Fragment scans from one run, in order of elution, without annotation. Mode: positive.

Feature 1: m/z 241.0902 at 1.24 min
strong (>30%): 85.001
medium (5-30%): 83.022 144.079 185.061
weak (<5%): 91.028 95.026 101.035 195.051 223.080 239.077

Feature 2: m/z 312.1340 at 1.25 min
strong (>30%): 151.018 235.044
medium (5-30%): 85.001 110.047 136.039 144.081 148.040 152.023 153.034 237.062 253.057 312.131
weak (<5%): 107.024 123.022

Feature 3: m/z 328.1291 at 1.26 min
strong (>30%): 223.044
medium (5-30%): 85.002 121.002 139.018 144.080 156.050 197.059 224.053 239.041 328.130
weak (<5%): 86.034 208.093 223.014 225.044

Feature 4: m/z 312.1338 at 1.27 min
strong (>30%): 151.018 235.045
medium (5-30%): 85.001 107.023 110.046 144.081 152.023 237.061 253.055
weak (<5%): 95.022 136.043 148.040 153.034 312.133

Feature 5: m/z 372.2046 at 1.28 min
strong (>30%): 110.047 156.057 249.145 294.169 340.179 372.205
medium (5-30%): 86.070 91.027 197.061 231.134 276.159 296.184 326.196 370.192

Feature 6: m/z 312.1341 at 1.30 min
strong (>30%): 151.018
medium (5-30%): 85.002 110.048 123.021 144.081 152.021 153.031 235.045 237.060 253.055 266.172 312.137
weak (<5%): 135.021 233.070

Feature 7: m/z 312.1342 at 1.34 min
strong (>30%): 85.002 151.018
medium (5-30%): 107.023 110.043 123.020 152.018 153.033 162.093 235.046 236.052 238.061 253.056 266.174 292.144

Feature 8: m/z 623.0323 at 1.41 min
strong (>30%): 540.005 623.033
medium (5-30%): 351.953 393.964 413.971 415.965 455.985 475.989 477.986 541.007 558.016
weak (<5%): 331.946 457.978 478.982

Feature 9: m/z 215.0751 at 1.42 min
strong (>30%): 144.059
medium (5-30%): 95.059 105.044 107.024 109.043 123.056 137.038 143.051 145.064 151.054 155.039 169.065
weak (<5%): 91.029 130.043

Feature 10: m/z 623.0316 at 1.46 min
strong (>30%): 540.004 623.032
medium (5-30%): 331.944 351.954 393.963 413.972 415.967 455.983 475.989 477.986 541.008 558.015
weak (<5%): 269.926 289.932

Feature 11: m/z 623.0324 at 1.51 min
strong (>30%): 540.004 623.031
medium (5-30%): 289.931 331.946 351.955 393.963 413.971 415.966 455.982 457.977 475.988 477.984 541.007 558.015

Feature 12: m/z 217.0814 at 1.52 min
strong (>30%): 144.059
medium (5-30%): 143.051 145.063
weak (<5%): 130.044 151.058 155.040

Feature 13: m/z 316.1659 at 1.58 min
strong (>30%): 85.001 109.041 137.038
medium (5-30%): 79.028 86.070 107.024 116.048 138.041 144.079 155.052 164.997 199.163 229.141 316.165

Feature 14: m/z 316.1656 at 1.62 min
strong (>30%): 109.040 137.037
medium (5-30%): 81.042 85.002 86.069 110.045 127.053 144.081 239.076 316.166
weak (<5%): 116.048 155.047 211.078 314.150

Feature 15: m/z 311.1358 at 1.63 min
strong (>30%): 311.135
medium (5-30%): 83.023 110.044 111.022 176.965 220.963 266.173 309.118
weak (<5%): 107.024 124.018 133.044 186.075 264.080 276.122

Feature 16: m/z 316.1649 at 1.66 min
strong (>30%): 85.001 109.041 137.038
medium (5-30%): 138.041 144.082 155.050 211.078 239.076 316.163
weak (<5%): 81.042 86.069 110.045 216.109 257.087

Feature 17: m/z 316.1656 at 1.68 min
strong (>30%): 85.002 109.041 137.038
medium (5-30%): 81.042 144.081 239.076 316.164
weak (<5%): 110.045 119.025 127.052 129.056 138.039 155.051 216.109

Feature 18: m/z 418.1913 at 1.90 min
strong (>30%): 137.002 194.064 418.191
medium (5-30%): 138.003 195.067 208.081 265.141 282.169 309.095
weak (<5%): 112.089 129.115 266.144 291.077 401.164

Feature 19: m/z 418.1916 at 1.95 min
strong (>30%): 137.002 194.063
medium (5-30%): 195.066 208.080 265.140 282.167 418.192
weak (<5%): 86.070 138.006 283.175 400.181

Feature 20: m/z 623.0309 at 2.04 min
strong (>30%): 540.003 623.031
medium (5-30%): 311.137 331.946 339.132 351.953 393.964 413.970 415.965 455.983 475.990 477.985 541.007 558.014

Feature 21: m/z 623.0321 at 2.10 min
strong (>30%): 311.136 339.132 540.004 623.032
medium (5-30%): 331.945 351.950 393.962 413.973 415.969 455.983 475.990 477.985 541.007 558.016

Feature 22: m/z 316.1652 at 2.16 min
strong (>30%): 85.001 109.040 137.038 316.164
medium (5-30%): 81.042 110.045 127.052 138.041 144.080 155.050 239.076
weak (<5%): 86.005 119.026 211.079

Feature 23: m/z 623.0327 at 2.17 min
strong (>30%): 540.004 623.031
medium (5-30%): 331.945 339.133 393.963 413.970 415.968 455.983 475.987 477.985 541.006 558.014
weak (<5%): 311.139 351.952

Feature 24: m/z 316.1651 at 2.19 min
strong (>30%): 85.002 109.040 137.038 316.165
medium (5-30%): 81.043 138.041 144.080 155.050 239.076
weak (<5%): 110.045 119.026 127.053 257.087

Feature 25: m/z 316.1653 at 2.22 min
strong (>30%): 85.001 109.041 137.038
medium (5-30%): 81.043 138.042 144.081 155.049 239.077 316.165
weak (<5%): 79.026 110.044 127.053 211.081 257.089

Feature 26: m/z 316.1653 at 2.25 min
strong (>30%): 85.001 109.040 137.038 316.164
medium (5-30%): 81.042 119.026 138.041 144.081 155.050 239.077
weak (<5%): 86.005 110.045 127.053 211.081

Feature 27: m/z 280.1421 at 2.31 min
strong (>30%): 85.001
medium (5-30%): 91.028 144.080 221.065 280.141
weak (<5%): 86.005 92.032 129.055 234.138

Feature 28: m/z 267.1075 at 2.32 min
strong (>30%): 267.107
medium (5-30%): 105.044 110.046 117.044 131.063 136.039 138.985 145.080 147.058 155.064 156.995 220.118 248.113 265.090

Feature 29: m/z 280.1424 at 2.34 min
strong (>30%): 85.001
medium (5-30%): 91.028 144.080 221.064 280.142
weak (<5%): 86.004 129.054

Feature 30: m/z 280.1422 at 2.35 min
strong (>30%): 85.001
medium (5-30%): 91.028 144.080 221.065 280.142
weak (<5%): 86.005 121.006 129.055 234.134

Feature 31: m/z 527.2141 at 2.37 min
strong (>30%): 267.107 283.073 301.083 309.118 313.151 524.255 525.260
medium (5-30%): 156.058 168.055 175.009 239.079 281.122 284.079 311.134

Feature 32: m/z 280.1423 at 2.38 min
strong (>30%): 85.001
medium (5-30%): 91.028 144.080 221.065 234.134 280.142
weak (<5%): 86.005 92.031 129.055

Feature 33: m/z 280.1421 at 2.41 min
strong (>30%): 85.001
medium (5-30%): 91.028 144.080 221.065 280.142
weak (<5%): 86.005 92.031 129.055 234.135

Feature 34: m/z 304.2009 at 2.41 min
strong (>30%): 85.001 227.113 304.201
medium (5-30%): 97.075 125.073 144.081 228.144
weak (<5%): 86.004 107.061 124.016 129.054 210.131 228.116 246.156

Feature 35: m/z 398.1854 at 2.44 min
strong (>30%): 334.167 352.178 398.186
medium (5-30%): 110.047 156.057 316.154 317.143 335.168 352.212 353.181 354.189
weak (<5%): 95.033 319.153 337.167

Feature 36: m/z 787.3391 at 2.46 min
strong (>30%): 131.058 257.100 531.226 787.339
medium (5-30%): 127.016 226.103 275.111 370.154 387.181 405.192 513.215 532.231 555.276 661.305

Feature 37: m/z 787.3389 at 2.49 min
strong (>30%): 131.059 257.100 531.227 787.338
medium (5-30%): 113.047 226.104 275.111 369.169 383.137 387.180 405.191 513.216 532.231 661.304

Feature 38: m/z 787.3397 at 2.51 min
strong (>30%): 131.059 257.100 275.111 387.180 531.227 787.339
medium (5-30%): 86.033 113.047 127.016 226.103 229.103 405.191 513.216 661.304

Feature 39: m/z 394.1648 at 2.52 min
strong (>30%): 86.033 99.018 127.016 131.059 209.063 321.170 352.215
medium (5-30%): 110.049 114.030 149.073 185.147 229.102 257.100 387.180

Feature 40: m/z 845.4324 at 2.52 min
strong (>30%): 261.114 279.126 297.137 785.409 786.416 845.433
medium (5-30%): 120.042 263.131 381.181 398.192 399.195 432.246 474.261 551.313

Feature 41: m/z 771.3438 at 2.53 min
strong (>30%): 196.079 371.185 497.222 515.231 771.342
medium (5-30%): 131.060 241.104 257.100 259.115 353.173 370.151 387.181 389.193 645.306

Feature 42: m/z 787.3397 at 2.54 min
strong (>30%): 131.059 229.103 387.180 513.217 531.228 787.339
medium (5-30%): 86.033 257.100 275.112 369.171 383.136 405.191 532.230 661.304

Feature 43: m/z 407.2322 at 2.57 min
strong (>30%): 164.087 230.124 323.187
medium (5-30%): 86.069 136.054 156.056 194.101 196.117 210.097 212.112 278.150 324.189 353.200 371.213

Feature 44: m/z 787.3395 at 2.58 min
strong (>30%): 257.100 275.109 387.181 531.228 661.310 787.341
medium (5-30%): 131.059 229.102 279.124 354.160 405.191 513.216 532.229 662.307

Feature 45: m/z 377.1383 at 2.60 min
strong (>30%): 243.073 377.139
medium (5-30%): 110.045 120.057 172.069 198.050 200.064 200.111 216.059 244.075 323.186 375.120
weak (<5%): 166.105 359.124

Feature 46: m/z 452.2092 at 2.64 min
strong (>30%): 318.146
medium (5-30%): 300.135 319.149
weak (<5%): 282.122 301.137 320.153

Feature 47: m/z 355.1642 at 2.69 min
strong (>30%): 223.079 355.164
medium (5-30%): 136.039 224.081 319.144 337.152 353.151
weak (<5%): 110.047 137.043 139.027 152.036 153.020 237.096 338.155

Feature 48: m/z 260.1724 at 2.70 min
strong (>30%): 85.001
medium (5-30%): 144.080 201.095 260.173
weak (<5%): 86.005

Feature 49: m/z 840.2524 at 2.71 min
strong (>30%): 566.129
medium (5-30%): 538.133 539.134 564.133 567.132 568.133 584.140 714.216 840.251
weak (<5%): 478.250 512.255 585.143 651.184 715.220

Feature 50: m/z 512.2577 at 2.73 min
strong (>30%): 466.250 512.257
medium (5-30%): 110.047 156.056 467.251 468.263
weak (<5%): 222.109 223.115 224.088 268.116 270.096 451.240 469.268 494.246

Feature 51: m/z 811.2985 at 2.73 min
strong (>30%): 537.175
medium (5-30%): 496.264 509.180 510.175 512.258 538.176 539.178 555.187 685.262 811.298
weak (<5%): 493.184 494.250 519.166 686.266

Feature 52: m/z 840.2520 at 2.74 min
strong (>30%): 566.128
medium (5-30%): 512.257 524.258 538.134 539.136 564.136 567.130 568.134 584.139 714.216 840.250
weak (<5%): 525.259 585.143 715.223

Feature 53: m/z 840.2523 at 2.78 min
strong (>30%): 566.130
medium (5-30%): 538.134 539.136 564.134 567.132 568.134 584.141 714.218 840.252
weak (<5%): 440.095 536.139 585.143 696.208 715.221

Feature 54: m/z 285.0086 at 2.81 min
strong (>30%): 92.023 108.020 155.991
medium (5-30%): 109.023 110.036 129.994 156.993
weak (<5%): 65.010 80.022 93.026 131.991 157.987

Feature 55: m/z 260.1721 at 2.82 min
strong (>30%): 85.001
medium (5-30%): 144.081 201.095 260.173
weak (<5%): 86.005 99.018

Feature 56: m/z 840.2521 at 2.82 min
strong (>30%): 496.263 538.133 566.129 840.252
medium (5-30%): 309.089 497.266 508.262 509.263 539.138 564.133 567.133 584.139 714.220 715.218

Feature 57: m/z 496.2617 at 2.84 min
strong (>30%): 450.255 496.262
medium (5-30%): 110.047 156.056 451.257
weak (<5%): 163.092 191.089 208.091 209.100 223.117 251.114 254.100 452.267 494.245

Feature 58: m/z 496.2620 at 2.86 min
strong (>30%): 450.255 496.261
medium (5-30%): 110.047 156.056 251.113 269.123 451.259 494.243
weak (<5%): 169.067 208.092 223.117 448.239 452.268 478.252

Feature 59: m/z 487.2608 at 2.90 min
strong (>30%): 168.048 186.058 204.070 269.123 323.175
medium (5-30%): 97.039 123.021 156.045 174.057 227.112 233.100 241.091 245.124 305.165

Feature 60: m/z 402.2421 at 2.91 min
strong (>30%): 118.063
medium (5-30%): 88.049 100.050 119.066 323.175
weak (<5%): 97.039 121.078 123.021 134.059 158.097 160.040 163.092 249.135 303.148

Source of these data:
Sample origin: Cantharellus subalbidus
Mass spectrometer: impact HD
Extract: methanol
Material: mushroom fruiting body tissue
Setting: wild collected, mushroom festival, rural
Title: Mount Pisgah Mushrooms 2019 Samples
